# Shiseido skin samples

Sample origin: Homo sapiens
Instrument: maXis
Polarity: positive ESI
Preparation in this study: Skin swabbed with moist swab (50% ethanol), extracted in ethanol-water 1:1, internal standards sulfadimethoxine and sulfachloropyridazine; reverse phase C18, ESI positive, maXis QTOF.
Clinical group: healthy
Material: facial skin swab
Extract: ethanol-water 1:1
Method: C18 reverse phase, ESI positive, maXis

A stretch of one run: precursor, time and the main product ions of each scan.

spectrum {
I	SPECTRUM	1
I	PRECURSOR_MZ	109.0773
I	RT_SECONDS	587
│ Ion m/z │ Intensity │
│ 109.0771 │ 1000 │
}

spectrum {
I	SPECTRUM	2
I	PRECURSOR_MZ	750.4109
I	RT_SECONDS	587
│ Ion m/z │ Intensity │
│ 449.1663 │ 46 │
│ 471.1549 │ 68 │
│ 647.4668 │ 53 │
│ 693.3601 │ 104 │
│ 695.3613 │ 59 │
│ 709.3796 │ 1000 │
│ 710.3844 │ 421 │
│ 711.3812 │ 395 │
│ 712.3762 │ 146 │
│ 712.4402 │ 52 │
}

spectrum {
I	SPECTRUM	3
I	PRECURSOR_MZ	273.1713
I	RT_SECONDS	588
│ Ion m/z │ Intensity │
│ 124.1214 │ 493 │
│ 137.1302 │ 232 │
│ 151.0091 │ 380 │
│ 226.1040 │ 408 │
│ 228.1083 │ 387 │
│ 231.1003 │ 1000 │
│ 232.1192 │ 683 │
│ 247.9533 │ 408 │
│ 255.1570 │ 493 │
│ 271.1502 │ 401 │
}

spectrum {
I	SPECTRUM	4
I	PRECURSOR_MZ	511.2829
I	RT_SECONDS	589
│ Ion m/z │ Intensity │
│ 142.9401 │ 1000 │
│ 144.9344 │ 112 │
│ 164.9220 │ 118 │
│ 206.8988 │ 140 │
│ 240.9680 │ 112 │
│ 263.0178 │ 136 │
│ 343.9461 │ 137 │
│ 464.7888 │ 122 │
│ 497.3946 │ 148 │
│ 511.2885 │ 236 │
}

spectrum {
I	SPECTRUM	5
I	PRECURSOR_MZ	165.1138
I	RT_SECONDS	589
│ Ion m/z │ Intensity │
│ 164.0815 │ 153 │
│ 164.1192 │ 230 │
│ 165.0779 │ 292 │
│ 165.1153 │ 1000 │
}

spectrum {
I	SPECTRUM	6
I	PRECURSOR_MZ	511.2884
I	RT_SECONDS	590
│ Ion m/z │ Intensity │
│ 142.9384 │ 1000 │
│ 144.9332 │ 179 │
│ 160.9520 │ 194 │
│ 172.9850 │ 166 │
│ 226.9538 │ 271 │
│ 294.9368 │ 222 │
│ 353.8430 │ 213 │
│ 465.7888 │ 181 │
│ 509.3545 │ 175 │
│ 511.2943 │ 297 │
}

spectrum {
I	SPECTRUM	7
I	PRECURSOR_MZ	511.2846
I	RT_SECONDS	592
│ Ion m/z │ Intensity │
│ 139.0511 │ 159 │
│ 142.9392 │ 1000 │
│ 157.0843 │ 159 │
│ 160.9463 │ 128 │
│ 175.0329 │ 152 │
│ 226.9408 │ 126 │
│ 244.8638 │ 130 │
│ 327.0681 │ 150 │
│ 334.8131 │ 165 │
│ 511.2907 │ 227 │
}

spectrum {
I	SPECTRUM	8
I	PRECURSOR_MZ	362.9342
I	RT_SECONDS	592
│ Ion m/z │ Intensity │
│ 90.9771 │ 317 │
│ 158.9644 │ 1000 │
│ 176.9740 │ 161 │
│ 199.0289 │ 204 │
│ 226.9562 │ 448 │
│ 227.2051 │ 152 │
│ 227.9536 │ 145 │
│ 279.9884 │ 161 │
│ 296.9744 │ 170 │
│ 361.1362 │ 156 │
}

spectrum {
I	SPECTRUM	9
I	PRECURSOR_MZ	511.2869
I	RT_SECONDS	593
│ Ion m/z │ Intensity │
│ 80.9466 │ 148 │
│ 107.9719 │ 129 │
│ 142.9409 │ 1000 │
│ 208.8946 │ 99 │
│ 219.9252 │ 131 │
│ 247.8580 │ 124 │
│ 261.9977 │ 97 │
│ 282.2840 │ 125 │
│ 340.1599 │ 109 │
│ 385.2157 │ 157 │
}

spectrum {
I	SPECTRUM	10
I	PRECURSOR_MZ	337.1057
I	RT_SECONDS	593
│ Ion m/z │ Intensity │
│ 134.0283 │ 181 │
│ 265.1386 │ 312 │
│ 267.2042 │ 139 │
│ 293.1889 │ 168 │
│ 320.1884 │ 88 │
│ 337.1028 │ 1000 │
}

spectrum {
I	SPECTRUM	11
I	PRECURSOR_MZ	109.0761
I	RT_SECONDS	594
│ Ion m/z │ Intensity │
│ 93.0441 │ 95 │
│ 109.0761 │ 1000 │
}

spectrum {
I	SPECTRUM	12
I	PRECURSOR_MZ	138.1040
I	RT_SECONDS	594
│ Ion m/z │ Intensity │
│ 121.0734 │ 1000 │
│ 135.7079 │ 225 │
}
